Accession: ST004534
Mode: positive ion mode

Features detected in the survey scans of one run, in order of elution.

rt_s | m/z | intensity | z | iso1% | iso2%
43 | 516.302 | 6.8e4 | - | - | -
43 | 516.581 | 6.5e4 | - | - | -
44 | 526.431 | 1.1e5 | - | - | -
45 | 509.525 | 9.0e4 | - | - | -
45 | 505.386 | 8.7e4 | - | - | -
45 | 542.807 | 8.3e4 | - | - | -
45 | 545.018 | 8.3e4 | - | - | -
45 | 515.731 | 6.7e4 | - | - | -
45 | 543.261 | 6.2e4 | - | - | -
45 | 524.330 | 5.6e4 | - | - | -
46 | 545.205 | 1.1e5 | - | - | -
46 | 531.438 | 1.0e5 | - | - | -
46 | 535.310 | 8.0e4 | - | - | -
46 | 534.144 | 7.5e4 | - | - | -
46 | 546.489 | 7.3e4 | - | - | -
46 | 544.456 | 7.1e4 | - | - | -
46 | 521.311 | 6.9e4 | - | - | -
46 | 537.934 | 6.8e4 | - | - | -
46 | 537.230 | 6.4e4 | - | - | -
46 | 522.496 | 6.2e4 | - | - | -
46 | 539.915 | 5.9e4 | - | - | -
46 | 525.890 | 5.0e4 | - | - | -
46 | 522.487 | 4.8e4 | - | - | -
46 | 502.723 | 8.5e4 | - | - | -
46 | 506.566 | 8.1e4 | - | - | -
46 | 528.959 | 7.9e4 | - | - | -
46 | 522.342 | 7.7e4 | - | - | -
46 | 519.475 | 7.5e4 | - | - | -
46 | 518.426 | 6.5e4 | - | - | -
46 | 501.261 | 6.4e4 | - | - | -
46 | 534.558 | 5.2e4 | - | - | -
47 | 549.412 | 1.1e5 | - | - | -
47 | 542.540 | 9.6e4 | - | - | -
47 | 501.856 | 8.5e4 | - | - | -
47 | 541.204 | 7.4e4 | - | - | -
47 | 533.205 | 7.3e4 | - | - | -
48 | 546.301 | 8.4e4 | - | - | -
48 | 546.961 | 7.0e4 | - | - | -
48 | 515.391 | 6.8e4 | - | - | -
48 | 523.864 | 6.6e4 | - | - | -
